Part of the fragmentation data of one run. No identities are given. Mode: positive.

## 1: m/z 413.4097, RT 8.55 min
153.1793 (19)
162.0832 (15)
173.1536 (8)
179.1382 (8)
199.2137 (7)
217.2752 (67)
233.2759 (5)
235.2411 (100)
267.1790 (10)
395.3025 (4)
396.2488 (99)

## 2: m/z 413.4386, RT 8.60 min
153.1734 (12)
162.1008 (20)
175.2188 (15)
177.2108 (4)
217.2429 (57)
233.2289 (5)
235.2354 (100)
236.2247 (5)
267.1936 (32)
378.2845 (16)
395.2578 (5)
396.2600 (88)
396.4435 (6)
397.3551 (5)

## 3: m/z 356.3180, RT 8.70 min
121.0541 (6)
122.1500 (8)
153.1638 (41)
190.2108 (4)
209.2380 (7)
217.2346 (67)
233.2559 (9)
235.2395 (100)
249.1328 (6)
267.2269 (44)
269.1517 (11)
310.1021 (4)
338.1577 (8)
339.2000 (57)

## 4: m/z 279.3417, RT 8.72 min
149.1290 (100)
167.0859 (4)
191.1293 (4)
193.2107 (5)
201.0965 (19)
205.1408 (41)
219.1194 (51)

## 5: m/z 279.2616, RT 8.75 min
149.1426 (100)
159.1772 (9)
193.1483 (9)
201.1510 (14)
205.1072 (72)
211.1482 (5)
215.0542 (5)
218.1802 (6)
219.1116 (100)
225.1185 (8)

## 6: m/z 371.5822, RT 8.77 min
129.1656 (100)
137.0543 (4)
147.1793 (68)
209.1565 (9)
231.1781 (9)
241.1940 (25)
259.2587 (23)
264.0881 (12)
281.1479 (5)
289.2422 (6)
321.1169 (5)
327.2107 (5)
339.2940 (4)
341.1171 (5)
353.2184 (20)
355.1772 (5)
356.1169 (9)

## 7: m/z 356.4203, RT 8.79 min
122.1392 (9)
145.1480 (5)
153.1666 (31)
217.2367 (58)
235.2187 (100)
267.2495 (32)
269.2217 (14)
296.2878 (5)
338.1536 (4)
339.2435 (75)

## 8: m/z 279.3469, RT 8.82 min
149.1261 (74)
201.1143 (11)
205.1314 (56)
219.1237 (100)
270.2105 (4)

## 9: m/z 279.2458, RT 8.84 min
149.1246 (100)
199.0855 (4)
201.1029 (16)
205.1971 (23)
217.1169 (5)
219.1291 (64)
261.1785 (8)

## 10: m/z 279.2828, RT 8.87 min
149.0947 (73)
201.1158 (12)
205.0775 (37)
219.1528 (100)

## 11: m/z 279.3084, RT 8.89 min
149.1029 (100)
205.1367 (44)
219.1238 (58)
223.1860 (5)
261.1428 (8)

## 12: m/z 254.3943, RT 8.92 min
149.1906 (100)
235.2139 (4)
236.1976 (12)

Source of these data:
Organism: Chlosyne lacinia
Extract: methanol:water 7:3
Method: positive mode, ion trap
Material: feces
Dataset: C.lacinia e T. diversifolia
Tags: LC-MS, Chlosyne lacinia, Tithonia diversifolia
Repository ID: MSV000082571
